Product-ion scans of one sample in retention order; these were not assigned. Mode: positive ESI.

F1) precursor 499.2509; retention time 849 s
101.0670 <15> / 109.1011 <16>
121.0639 <16> / 123.0398 <32>
124.0477 <22> / 132.1122 <20>
177.0967 <22> / 195.0957 <35>
197.0856 <16> / 221.0828 <16>
226.9345 <16> / 230.9532 <16>
239.1230 <20> / 254.1122 <24>
267.1514 <15> / 268.1253 <22>
295.1575 <18> / 296.1291 <18>
309.1337 <16> / 319.8016 <16>
351.1760 <29> / 367.1738 <20>
458.0330 <17> / 486.3603 <18>
491.8100 <21> / 496.3917 <18>
497.2381 <88> / 497.2748 <100>

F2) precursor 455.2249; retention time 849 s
95.0876 <20> / 96.0172 <19>
123.0410 <44> / 137.0452 <22>
139.0716 <21> / 164.0797 <21>
177.0334 <19> / 177.1204 <19>
180.9890 <20> / 187.0323 <42>
197.0766 <27> / 213.1108 <26>
233.1183 <18> / 237.1029 <18>
251.0860 <18> / 253.1010 <38>
261.1386 <20> / 267.0814 <18>
267.1196 <24> / 283.1152 <44>
291.1184 <17> / 295.1506 <25>
323.1488 <32> / 398.1697 <18>
453.2124 <100> / 453.2693 <28>
453.3339 <21> / 455.2209 <46>

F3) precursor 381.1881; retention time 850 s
121.0629 <7> / 123.0409 <31>
125.0209 <7> / 137.0608 <24>
139.0383 <7> / 150.0719 <7>
181.0804 <13> / 183.0550 <8>
197.1142 <7> / 205.0821 <8>
209.0754 <14> / 233.1630 <7>
234.1106 <7> / 235.0975 <10>
235.1348 <9> / 241.1047 <9>
259.0939 <7> / 271.1038 <8>
275.9607 <7> / 291.1539 <12>
293.1319 <8> / 303.1546 <7>
313.1455 <34> / 342.1863 <7>
379.1137 <9> / 379.1695 <27>
379.2304 <7> / 381.1886 <100>

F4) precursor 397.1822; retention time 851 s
81.0304 <27> / 82.9465 <27>
95.0466 <56> / 121.0614 <53>
123.0413 <66> / 124.0465 <36>
135.0792 <47> / 136.9687 <27>
137.0604 <53> / 179.0632 <27>
179.1040 <43> / 181.0844 <45>
209.0749 <64> / 221.1082 <51>
223.0938 <38> / 236.1200 <47>
253.0994 <30> / 267.1184 <70>
295.1646 <27> / 313.0926 <27>
323.1364 <35> / 335.1929 <43>
337.1822 <42> / 377.1445 <31>
395.1061 <48> / 395.1683 <100>
395.2043 <81> / 395.4057 <27>

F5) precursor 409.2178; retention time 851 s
121.1062 <23> / 123.0391 <34>
135.0727 <19> / 157.0142 <19>
176.0742 <20> / 177.0857 <33>
181.0491 <18> / 184.9844 <18>
198.9515 <20> / 221.1185 <24>
223.0999 <18> / 237.1100 <30>
251.0914 <21> / 261.2226 <18>
267.0993 <30> / 279.1697 <22>
281.1367 <19> / 293.1423 <27>
293.1687 <17> / 338.1323 <23>
348.1769 <21> / 349.1931 <18>
387.9760 <17> / 389.0824 <20>
391.1561 <18> / 407.1990 <100>
407.2413 <98> / 409.2155 <72>

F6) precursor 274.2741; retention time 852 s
88.0736 <6> / 172.0759 <17>
182.0963 <7> / 184.9810 <5>
195.1374 <8> / 202.0894 <18>
206.9002 <9> / 226.0834 <14>
241.0537 <12> / 241.1136 <10>
246.0386 <8> / 256.1322 <11>
256.2701 <15> / 274.2768 <100>

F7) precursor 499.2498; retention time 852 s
97.0607 <17> / 123.0409 <69>
165.0550 <24> / 173.9994 <16>
181.0797 <25> / 193.0858 <28>
197.0750 <15> / 211.0939 <31>
217.0531 <20> / 237.1085 <30>
239.1294 <14> / 250.1556 <16>
251.1239 <19> / 253.1421 <17>
255.1220 <19> / 259.1689 <21>
309.1652 <18> / 338.8095 <15>
346.9751 <15> / 365.1138 <22>
367.1833 <20> / 410.7852 <19>
411.2109 <18> / 473.8026 <15>
479.2341 <17> / 497.2585 <96>
497.3368 <16> / 499.2570 <100>

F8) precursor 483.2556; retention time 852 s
111.0066 <14> / 123.0402 <16>
137.0557 <22> / 140.0754 <14>
151.0708 <14> / 169.0088 <19>
179.0693 <19> / 180.1121 <19>
193.0859 <30> / 195.0959 <11>
209.0814 <19> / 211.0386 <12>
213.0446 <12> / 225.0872 <13>
237.1054 <20> / 253.1053 <19>
257.2686 <12> / 261.1464 <13>
267.1203 <12> / 292.7953 <20>
325.1597 <13> / 345.2556 <11>
353.1965 <29> / 361.2138 <16>
423.2566 <13> / 481.2438 <100>
481.2792 <50> / 483.2572 <58>

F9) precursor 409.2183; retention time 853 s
90.9752 <8> / 123.0407 <8>
152.0396 <10> / 177.0872 <9>
178.0928 <8> / 182.0833 <8>
193.0461 <10> / 205.0427 <8>
221.0706 <9> / 221.1128 <16>
237.1043 <11> / 238.9040 <8>
249.1033 <16> / 275.0200 <8>
279.1685 <9> / 285.1013 <9>
286.0144 <9> / 295.1451 <15>
321.1453 <13> / 333.1637 <10>
351.1528 <13> / 351.2072 <14>
389.1819 <8> / 391.1821 <8>
406.3520 <10> / 407.2012 <39>
407.2356 <27> / 409.2230 <100>

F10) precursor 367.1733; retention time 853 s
90.9757 <25> / 123.0401 <54>
137.0575 <25> / 175.1458 <15>
177.0912 <28> / 179.0440 <15>
179.1030 <32> / 180.1095 <18>
183.0596 <39> / 193.0807 <26>
195.1019 <16> / 196.8620 <19>
219.1017 <25> / 237.1090 <66>
279.1176 <18> / 281.1765 <21>
287.1622 <23> / 293.1709 <19>
295.1265 <25> / 303.2321 <15>
307.1126 <24> / 307.7292 <17>
309.2120 <21> / 320.2674 <18>
365.1007 <18> / 365.1557 <69>
365.1911 <71> / 367.1693 <100>

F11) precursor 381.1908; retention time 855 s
80.9482 <12> / 121.0640 <24>
123.0388 <12> / 129.0531 <11>
137.0573 <17> / 151.0395 <11>
151.1531 <16> / 178.0621 <11>
179.1111 <15> / 181.0993 <17>
183.0672 <16> / 201.0555 <19>
207.0672 <12> / 209.0824 <20>
215.0316 <21> / 216.9203 <13>
223.0831 <17> / 249.1109 <15>
255.1201 <14> / 257.0748 <13>
271.1119 <13> / 273.1331 <17>
313.1486 <63> / 334.9012 <12>
379.1698 <59> / 379.2093 <40>
379.2579 <39> / 381.1875 <100>

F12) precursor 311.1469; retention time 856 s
106.9519 <13> / 108.0176 <17>
111.0831 <16> / 123.0414 <54>
139.0366 <12> / 143.0663 <13>
150.9286 <14> / 157.0887 <15>
179.0671 <25> / 181.0818 <22>
183.0609 <14> / 184.8988 <14>
184.9763 <13> / 193.0800 <35>
196.0548 <13> / 215.0332 <11>
237.1087 <11> / 239.0929 <14>
243.0737 <15> / 245.1134 <14>
251.0851 <21> / 255.1167 <12>
257.0780 <36> / 295.0903 <14>
309.0786 <12> / 309.1308 <66>
309.1670 <27> / 311.1500 <100>

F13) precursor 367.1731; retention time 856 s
123.0422 <22> / 139.0373 <8>
163.0706 <8> / 179.1070 <11>
181.0844 <16> / 193.0862 <12>
195.1059 <11> / 209.0854 <11>
213.0733 <9> / 217.0686 <8>
221.1111 <9> / 223.1558 <10>
235.1291 <17> / 237.1178 <11>
293.1326 <10> / 293.1701 <11>
300.8770 <10> / 303.1912 <11>
305.1331 <8> / 307.1837 <8>
309.1263 <11> / 310.1780 <8>
313.3289 <9> / 335.1903 <8>
365.1418 <26> / 365.1873 <27>
365.2393 <17> / 367.1741 <100>

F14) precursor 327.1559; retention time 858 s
90.9772 <6> / 123.0424 <8>
137.0561 <11> / 138.0631 <6>
155.0682 <7> / 183.0804 <5>
197.0760 <7> / 211.0773 <9>
213.0561 <5> / 217.0490 <4>
227.0693 <5> / 229.0503 <4>
237.1149 <6> / 239.0735 <15>
240.0740 <5> / 253.1083 <4>
253.1419 <4> / 256.0687 <5>
259.0993 <6> / 271.0951 <29>
285.1078 <9> / 297.1117 <10>
298.1171 <6> / 311.1273 <4>
325.1321 <6> / 325.1602 <11>
325.1938 <5> / 327.1593 <100>

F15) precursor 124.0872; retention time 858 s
116.9734 <14> / 124.0880 <100>

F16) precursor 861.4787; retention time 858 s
182.9722 <3> / 197.0842 <3>
198.9642 <3> / 228.9783 <2>
270.9834 <9> / 286.9745 <3>
289.0016 <4> / 296.1545 <2>
301.2064 <3> / 303.1696 <3>
311.1093 <2> / 329.0247 <10>
346.8778 <2> / 353.1909 <5>
379.2855 <3> / 433.1704 <2>
477.2350 <2> / 583.2537 <13>
584.2608 <5> / 585.2599 <3>
605.2387 <26> / 606.2466 <3>
857.4512 <2> / 857.6741 <3>
858.4854 <3> / 858.6823 <2>
859.7023 <4> / 861.4768 <100>

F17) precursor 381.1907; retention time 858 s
98.0700 <28> / 123.0403 <76>
137.0566 <64> / 163.0716 <33>
177.0880 <24> / 179.0681 <53>
190.9686 <24> / 191.0283 <27>
193.0827 <42> / 195.0996 <26>
210.0871 <39> / 223.0890 <28>
229.0838 <26> / 231.1271 <32>
249.0129 <31> / 255.0883 <27>
261.1128 <23> / 268.9603 <23>
275.1613 <23> / 284.0951 <23>
293.1877 <30> / 305.2131 <26>
311.1429 <26> / 313.1403 <85>
323.1492 <36> / 340.3554 <35>
379.1739 <30> / 379.2105 <100>

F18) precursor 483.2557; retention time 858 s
82.0348 <12> / 123.0430 <15>
125.0193 <14> / 137.0567 <13>
139.0767 <18> / 163.0692 <26>
171.0134 <14> / 179.1028 <12>
181.0854 <33> / 184.0674 <11>
184.9727 <11> / 196.0123 <11>
197.0832 <18> / 200.2273 <10>
237.1222 <10> / 239.0920 <20>
265.1034 <10> / 267.1547 <11>
293.1671 <14> / 309.1267 <24>
351.1746 <11> / 391.2383 <10>
415.0645 <14> / 441.1487 <11>
480.2617 <20> / 481.2476 <78>
481.3739 <17> / 483.2592 <100>

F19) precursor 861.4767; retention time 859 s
139.0760 <4> / 168.9459 <3>
216.9226 <3> / 218.9334 <4>
224.9812 <3> / 252.9666 <4>
267.1585 <3> / 270.9853 <13>
291.1904 <3> / 292.2057 <3>
295.1573 <4> / 323.1914 <4>
329.0302 <16> / 330.0345 <5>
356.8974 <3> / 388.7596 <3>
441.1478 <3> / 457.2023 <3>
481.3188 <4> / 583.2538 <15>
605.2388 <16> / 606.2452 <7>
693.3204 <3> / 857.4338 <3>
857.6945 <5> / 858.1602 <3>
859.4861 <3> / 861.4792 <100>

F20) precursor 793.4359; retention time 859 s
90.9761 <3> / 181.0864 <5>
191.0628 <3> / 219.0979 <4>
249.1090 <3> / 253.1419 <3>
267.1248 <3> / 312.0460 <3>
375.2802 <3> / 429.0420 <3>
459.2125 <4> / 460.2255 <3>
489.4098 <3> / 491.1920 <7>
492.1989 <6> / 531.2374 <6>
535.1787 <5> / 549.3550 <3>
551.2096 <22> / 552.2126 <8>
592.2704 <6> / 609.2133 <9>
610.2155 <4> / 734.4161 <5>
785.2885 <3> / 789.5728 <3>
791.5448 <3> / 793.4364 <100>

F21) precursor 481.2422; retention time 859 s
101.0601 <18> / 108.0531 <15>
123.0200 <15> / 123.0406 <21>
193.0874 <16> / 223.0956 <24>
237.1099 <31> / 238.1171 <24>
240.1370 <16> / 250.1226 <21>
251.0783 <47> / 263.1241 <21>
269.0773 <16> / 295.1532 <51>
311.1494 <19> / 320.0533 <18>
321.1599 <16> / 335.1770 <17>
344.8475 <18> / 353.2017 <23>
365.2026 <19> / 389.3121 <21>
422.1685 <17> / 451.2720 <17>
479.2144 <27> / 479.2475 <25>
479.2905 <20> / 481.2405 <100>

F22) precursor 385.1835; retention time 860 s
121.0645 <33> / 123.0425 <65>
135.0796 <11> / 137.0584 <39>
151.1492 <13> / 179.0619 <13>
181.0801 <17> / 183.0639 <29>
193.0789 <11> / 197.0835 <28>
206.8819 <11> / 221.1134 <11>
240.0900 <13> / 253.1045 <29>
255.1197 <45> / 258.0871 <12>
269.1352 <11> / 269.8692 <11>
271.0716 <12> / 295.1529 <17>
311.1419 <23> / 315.1902 <15>
319.1246 <12> / 325.1590 <20>
383.1653 <97> / 383.2042 <81>
383.2391 <23> / 385.1881 <100>

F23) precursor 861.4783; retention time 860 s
140.0687 <4> / 181.0847 <3>
183.0220 <4> / 266.1045 <4>
270.9874 <14> / 272.9744 <3>
273.1018 <4> / 283.0511 <4>
288.9966 <5> / 301.2300 <3>
320.1225 <3> / 323.1915 <3>
329.0260 <16> / 344.2643 <4>
351.2251 <4> / 385.2159 <3>
393.1450 <3> / 494.3449 <4>
583.2545 <16> / 584.2682 <4>
585.2676 <4> / 605.2357 <12>
606.2513 <4> / 683.4931 <4>
857.7156 <4> / 857.9457 <4>
859.6837 <6> / 861.4758 <100>

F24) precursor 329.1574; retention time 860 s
81.0321 <10> / 136.0452 <10>
137.0579 <10> / 155.0805 <8>
157.0449 <9> / 171.0809 <10>
183.0815 <17> / 211.0776 <14>
213.0532 <9> / 214.0580 <9>
217.0457 <15> / 224.8570 <9>
228.0778 <12> / 239.0681 <33>
241.0452 <14> / 241.0892 <9>
254.0929 <11> / 255.0656 <19>
261.1147 <9> / 271.0964 <29>
272.1134 <11> / 285.1109 <24>
286.1139 <15> / 289.3440 <10>
297.1095 <66> / 299.1074 <9>
327.1603 <100> / 329.1574 <64>

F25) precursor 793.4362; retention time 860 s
123.0426 <13> / 173.1344 <9>
181.0474 <7> / 194.0854 <7>
197.0778 <10> / 253.1080 <7>
280.1215 <7> / 305.1856 <8>
349.1617 <7> / 374.3184 <7>
459.2132 <15> / 465.1298 <9>
477.2200 <7> / 487.2155 <8>
491.1890 <11> / 551.2092 <11>
552.2115 <11> / 609.2118 <12>
615.9509 <7> / 621.9919 <7>
624.2359 <8> / 669.3076 <7>
733.4159 <8> / 735.4073 <7>
791.3706 <13> / 791.4205 <11>
791.4783 <9> / 793.4346 <100>

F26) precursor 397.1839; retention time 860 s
90.9772 <11> / 123.0413 <26>
124.0387 <12> / 150.0992 <10>
154.0581 <12> / 179.0651 <10>
193.0845 <13> / 210.1000 <12>
213.0537 <10> / 226.9515 <13>
227.9241 <10> / 237.1158 <10>
267.1650 <11> / 277.1859 <11>
311.1457 <14> / 319.1512 <13>
321.0322 <10> / 321.3270 <10>
329.1522 <13> / 332.9206 <12>
335.1857 <16> / 337.0949 <11>
337.1295 <10> / 395.1131 <25>
395.1718 <45> / 395.2010 <46>
395.3952 <10> / 397.1869 <100>

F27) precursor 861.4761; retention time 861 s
197.0808 <7> / 200.9534 <3>
228.9719 <4> / 270.9865 <17>
272.9799 <3> / 288.9998 <4>
294.1393 <5> / 307.1138 <3>
329.0289 <6> / 330.0281 <4>
330.9552 <3> / 335.2583 <5>
338.0262 <3> / 357.1584 <3>
358.0242 <3> / 369.8189 <3>
396.0724 <3> / 442.2107 <4>
499.4691 <4> / 532.9146 <5>
583.2583 <17> / 605.2357 <15>
606.1973 <3> / 606.2388 <6>
609.2828 <4> / 742.6669 <3>
859.4542 <4> / 861.4822 <100>

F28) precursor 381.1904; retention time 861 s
123.0410 <38> / 167.0895 <13>
169.0460 <21> / 177.0883 <13>
181.0790 <12> / 195.1102 <11>
197.0825 <19> / 209.0780 <15>
213.0319 <15> / 237.0027 <13>
237.1083 <18> / 245.0847 <11>
247.1104 <12> / 257.1046 <15>
271.1311 <12> / 295.1368 <12>
313.1432 <36> / 313.1927 <12>
315.1842 <14> / 319.2128 <19>
321.1250 <20> / 321.1735 <20>
340.9718 <12> / 351.1437 <16>
379.1317 <18> / 379.1777 <30>
379.2648 <22> / 381.1873 <100>

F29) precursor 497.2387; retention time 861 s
107.9666 <21> / 123.0343 <18>
127.8287 <18> / 158.9593 <31>
164.0843 <18> / 181.0821 <58>
195.0953 <25> / 228.7853 <25>
236.9946 <18> / 237.1117 <33>
251.1292 <24> / 265.0952 <20>
265.7878 <18> / 274.8054 <58>
289.7878 <31> / 311.1460 <25>
318.7877 <20> / 329.1352 <19>
336.8055 <33> / 381.1872 <18>
426.8096 <23> / 435.2443 <25>
441.1329 <21> / 471.7928 <37>
489.8063 <74> / 495.2560 <100>
495.2981 <36> / 497.2344 <73>

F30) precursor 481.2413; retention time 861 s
109.9128 <24> / 122.0280 <39>
133.0674 <36> / 135.0417 <44>
135.1202 <26> / 179.0660 <27>
181.0763 <23> / 205.0471 <34>
208.0694 <24> / 209.0867 <25>
219.1454 <27> / 235.1363 <27>
237.1125 <33> / 238.1160 <47>
248.1386 <26> / 251.0630 <40>
251.0860 <44> / 251.1335 <43>
253.1004 <31> / 265.1014 <43>
289.1890 <28> / 291.1625 <27>
333.1766 <24> / 353.1798 <32>
355.2023 <24> / 479.2227 <100>
479.3064 <24> / 479.3361 <40>

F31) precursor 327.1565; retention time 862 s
90.9752 <10> / 110.0762 <4>
116.9740 <4> / 123.0418 <10>
135.0089 <4> / 137.0567 <7>
144.0566 <5> / 149.0611 <5>
155.0921 <5> / 158.9678 <8>
182.0716 <5> / 183.0564 <8>
197.0781 <7> / 217.0503 <5>
239.0689 <16> / 240.0788 <6>
243.8911 <6> / 255.0685 <10>
255.1210 <9> / 259.0954 <5>
263.8925 <5> / 271.0976 <9>
273.1089 <6> / 285.1162 <17>
297.1112 <11> / 311.1155 <9>
325.1619 <8> / 327.1611 <100>

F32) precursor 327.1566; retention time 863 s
80.0266 <6> / 90.9756 <10>
101.0683 <5> / 125.0267 <5>
137.0550 <16> / 183.0724 <9>
197.0876 <17> / 211.0703 <7>
213.0551 <7> / 217.0499 <5>
227.0707 <6> / 239.0692 <24>
240.0724 <12> / 241.0475 <12>
241.0866 <5> / 259.0927 <5>
261.8928 <6> / 268.1940 <6>
270.1103 <6> / 271.0949 <13>
281.0816 <6> / 285.1115 <6>
297.1104 <21> / 298.1166 <6>
311.1263 <11> / 325.1260 <12>
325.1587 <8> / 327.1595 <100>

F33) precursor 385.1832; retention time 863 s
80.9470 <8> / 83.0162 <10>
121.0730 <8> / 123.0426 <30>
127.1238 <9> / 138.0726 <11>
141.0508 <9> / 153.0936 <14>
155.0686 <11> / 167.0675 <9>
179.0658 <19> / 181.0824 <26>
191.9734 <10> / 193.0831 <17>
197.0788 <17> / 198.1538 <16>
239.0996 <11> / 243.1694 <10>
255.1227 <50> / 293.1426 <16>
300.1138 <10> / 311.1425 <9>
325.1381 <9> / 329.0385 <9>
329.2092 <11> / 383.1685 <58>
383.1892 <45> / 385.1855 <100>

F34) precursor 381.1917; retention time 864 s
119.0484 <25> / 138.0573 <27>
155.8382 <27> / 160.1199 <25>
163.0753 <44> / 172.0928 <28>
179.0700 <49> / 179.1041 <89>
181.0863 <30> / 182.9976 <27>
185.0295 <29> / 195.1043 <31>
209.0769 <40> / 237.0001 <24>
237.1131 <25> / 251.0837 <27>
253.1531 <26> / 257.0824 <37>
291.0774 <26> / 291.1551 <49>
307.1509 <27> / 313.1443 <70>
314.1379 <34> / 319.1544 <41>
322.0850 <31> / 379.1683 <100>
379.2066 <51> / 379.2518 <64>

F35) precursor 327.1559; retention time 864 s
90.9779 <27> / 115.0741 <6>
122.9858 <5> / 123.0413 <5>
137.0565 <5> / 158.9700 <6>
177.0510 <6> / 195.0853 <5>
203.0310 <6> / 209.0770 <7>
212.0502 <5> / 212.0814 <7>
213.0670 <7> / 239.0725 <18>
241.0518 <8> / 244.0662 <5>
253.0860 <8> / 255.0680 <10>
259.0999 <5> / 271.0994 <33>
272.1026 <8> / 285.1126 <13>
286.8825 <5> / 296.1335 <6>
297.1142 <26> / 311.1241 <8>
325.1632 <12> / 327.1597 <100>

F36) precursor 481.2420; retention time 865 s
121.0601 <42> / 123.0410 <50>
137.0556 <24> / 145.0241 <25>
147.0834 <31> / 157.0234 <29>
170.0090 <22> / 178.9995 <23>
193.0845 <71> / 195.0996 <36>
218.9283 <35> / 221.0856 <27>
235.1012 <22> / 235.1301 <23>
236.1334 <23> / 249.1550 <25>
251.0676 <100> / 251.1263 <32>
272.1180 <24> / 279.1251 <31>
356.9629 <29> / 394.2446 <23>
421.2279 <27> / 440.3016 <27>
478.9253 <30> / 479.2180 <61>
479.2755 <37> / 479.3268 <30>

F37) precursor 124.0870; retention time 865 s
105.9537 <3> / 124.0876 <100>

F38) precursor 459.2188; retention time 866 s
80.9492 <28> / 121.0635 <16>
123.0424 <45> / 139.0788 <14>
163.1084 <18> / 180.9141 <15>
197.1550 <25> / 221.1177 <17>
229.0933 <17> / 240.1226 <15>
243.1328 <20> / 251.1185 <23>
261.1441 <17> / 267.1017 <18>
271.0129 <14> / 272.1111 <15>
309.1313 <14> / 311.0888 <18>
339.2184 <14> / 349.1770 <21>
401.0853 <15> / 417.2511 <15>
455.9860 <17> / 457.2062 <37>
457.2566 <16> / 457.2932 <19>
457.3383 <30> / 459.2194 <100>

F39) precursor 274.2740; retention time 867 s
80.9492 <8> / 88.0745 <13>
129.0046 <4> / 134.9354 <6>
176.0570 <3> / 181.0851 <3>
182.0858 <9> / 190.9988 <3>
202.0827 <21> / 219.0668 <8>
229.1406 <10> / 241.1064 <6>
250.9199 <4> / 254.2550 <9>
256.1337 <13> / 256.2612 <17>
257.1079 <4> / 269.8757 <3>
272.2939 <6> / 274.2756 <100>

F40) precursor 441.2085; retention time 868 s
90.9764 <20> / 101.0696 <18>
137.0531 <33> / 151.0717 <14>
156.0736 <16> / 161.0986 <16>
164.0851 <19> / 166.0871 <16>
177.0938 <24> / 179.0653 <37>
179.1058 <17> / 181.1169 <15>
193.0875 <25> / 201.1165 <15>
206.8927 <16> / 209.0870 <32>
218.9221 <20> / 237.1136 <47>
249.1125 <17> / 251.1220 <39>
253.1065 <28> / 262.0393 <15>
269.1468 <19> / 311.1458 <27>
369.2049 <20> / 438.2351 <17>
439.2253 <49> / 441.2109 <100>

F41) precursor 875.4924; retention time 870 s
123.0363 <3> / 146.9086 <3>
149.1324 <2> / 179.1000 <2>
198.9686 <2> / 207.9987 <3>
209.0648 <3> / 226.9555 <4>
249.0746 <2> / 270.9860 <11>
274.2755 <3> / 304.9554 <3>
315.2254 <4> / 329.0276 <11>
329.2451 <2> / 345.0192 <3>
376.9814 <6> / 597.2642 <14>
605.2234 <9> / 606.2454 <4>
607.2573 <4> / 617.1915 <3>
621.9658 <3> / 743.4570 <3>
871.4691 <2> / 873.4322 <12>
873.6348 <3> / 875.4919 <100>

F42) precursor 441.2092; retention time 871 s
121.0618 <8> / 123.0413 <43>
137.0574 <17> / 158.9618 <8>
165.0511 <14> / 181.0824 <29>
193.0839 <10> / 195.1002 <19>
197.0529 <9> / 197.0776 <12>
209.0789 <12> / 225.0810 <8>
237.1150 <33> / 251.1250 <30>
253.1076 <13> / 255.1185 <9>
295.1463 <8> / 306.9041 <11>
309.1331 <14> / 311.1451 <35>
325.1621 <11> / 351.1701 <10>
367.1783 <8> / 383.1684 <15>
439.2003 <58> / 439.2296 <62>
439.2722 <15> / 441.2100 <100>

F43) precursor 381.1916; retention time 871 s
82.9456 <22> / 90.9754 <24>
107.9650 <26> / 123.0434 <37>
137.0526 <14> / 177.0923 <13>
179.0654 <15> / 193.0856 <16>
216.9317 <13> / 229.0473 <14>
237.1239 <21> / 243.9395 <21>
250.0986 <14> / 254.1139 <13>
255.1224 <12> / 257.0790 <16>
264.8989 <13> / 305.2174 <13>
307.1204 <16> / 313.1130 <18>
313.1389 <30> / 314.1436 <30>
319.2238 <15> / 323.1465 <18>
379.1685 <45> / 379.2324 <17>
379.2711 <20> / 381.1878 <100>

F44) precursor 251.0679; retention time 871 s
153.0909 <12> / 184.9874 <10>
191.1805 <11> / 193.1909 <12>
221.9180 <49> / 232.1328 <10>
251.0692 <100>

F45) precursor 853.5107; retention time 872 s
137.0612 <10> / 160.0343 <16>
165.0166 <8> / 184.8952 <13>
191.1417 <9> / 212.9854 <8>
226.9532 <13> / 243.9501 <13>
252.1285 <9> / 259.0138 <8>
307.1905 <9> / 357.0954 <14>
363.2590 <10> / 401.0705 <9>
525.1251 <9> / 593.8877 <9>
605.2347 <11> / 615.4897 <9>
627.4946 <100> / 627.7249 <9>
628.4991 <76> / 674.8182 <9>
719.4470 <10> / 807.9855 <11>
850.4638 <9> / 851.5829 <9>
851.7559 <13> / 853.5089 <72>

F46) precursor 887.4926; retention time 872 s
135.1201 <5> / 166.9884 <6>
200.9494 <6> / 226.9596 <6>
251.1195 <6> / 260.1090 <6>
270.9865 <5> / 278.0579 <5>
288.9930 <9> / 298.0413 <8>
329.0255 <6> / 354.0430 <6>
356.9520 <5> / 374.9855 <6>
409.1860 <5> / 421.1429 <6>
465.3530 <6> / 507.2231 <5>
532.9211 <8> / 585.4585 <5>
605.2319 <12> / 610.2661 <6>
617.1893 <6> / 627.4490 <5>
637.2059 <5> / 664.4564 <6>
885.4000 <7> / 887.4904 <100>

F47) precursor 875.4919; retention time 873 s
116.0686 <1> / 127.0401 <1>
213.0389 <2> / 219.1015 <1>
223.0622 <2> / 226.9471 <2>
228.9727 <2> / 270.9821 <4>
286.9854 <3> / 288.9956 <3>
315.2209 <3> / 323.1953 <4>
329.0291 <17> / 329.2668 <2>
329.3012 <2> / 339.1387 <1>
346.0394 <1> / 393.0021 <2>
406.9408 <2> / 597.2679 <13>
598.2809 <4> / 605.2392 <15>
606.2476 <6> / 612.9885 <2>
631.2378 <2> / 873.7120 <2>
873.7727 <1> / 875.4962 <100>

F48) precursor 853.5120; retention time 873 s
121.0985 <6> / 163.1227 <7>
187.0387 <8> / 200.9856 <6>
203.1074 <6> / 271.2643 <6>
290.0266 <7> / 320.8683 <6>
365.1107 <6> / 367.2827 <12>
375.2537 <16> / 378.9007 <5>
421.8807 <6> / 492.7831 <6>
531.9312 <6> / 569.2346 <6>
583.2523 <7> / 589.5016 <6>
627.4995 <91> / 628.5069 <29>
629.5258 <6> / 716.7570 <6>
808.0100 <6> / 849.4701 <8>
849.5300 <6> / 851.4968 <8>
851.6122 <7> / 853.5097 <100>

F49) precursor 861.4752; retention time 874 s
90.9775 <2> / 153.0565 <1>
156.2012 <1> / 168.9517 <2>
181.0859 <1> / 207.0599 <2>
226.9515 <5> / 228.9765 <2>
270.9840 <5> / 286.9821 <2>
288.9948 <4> / 301.2163 <1>
323.1948 <2> / 329.0278 <14>
330.0335 <2> / 379.2766 <2>
583.2536 <13> / 584.2606 <4>
605.2358 <13> / 606.2404 <6>
607.2471 <2> / 608.2563 <2>
639.5055 <2> / 719.9096 <1>
857.5067 <1> / 858.4721 <1>
858.6985 <1> / 861.4781 <100>

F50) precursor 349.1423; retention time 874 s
90.0899 <7> / 109.0984 <7>
123.0421 <8> / 148.0320 <6>
154.9960 <5> / 156.1136 <6>
189.0539 <8> / 245.1235 <7>
256.2649 <6> / 277.1439 <6>
280.8940 <4> / 293.1273 <8>
304.0221 <5> / 347.2162 <5>
349.1455 <100>

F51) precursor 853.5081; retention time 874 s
139.1468 <4> / 151.0362 <6>
157.1036 <4> / 175.0303 <4>
176.9684 <4> / 226.9532 <22>
249.0027 <6> / 267.0172 <4>
282.2378 <4> / 294.9460 <4>
341.0575 <11> / 358.2593 <5>
367.2912 <6> / 407.6774 <4>
447.9249 <4> / 583.2595 <4>
627.4953 <49> / 628.5005 <31>
629.5075 <4> / 630.5009 <4>
718.8427 <5> / 745.6663 <4>
808.0225 <11> / 810.9462 <4>
849.4712 <4> / 850.4813 <7>
851.4617 <5> / 853.5092 <100>

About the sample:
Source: Citrus sinensis
Acquired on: maXis 4G
Preparation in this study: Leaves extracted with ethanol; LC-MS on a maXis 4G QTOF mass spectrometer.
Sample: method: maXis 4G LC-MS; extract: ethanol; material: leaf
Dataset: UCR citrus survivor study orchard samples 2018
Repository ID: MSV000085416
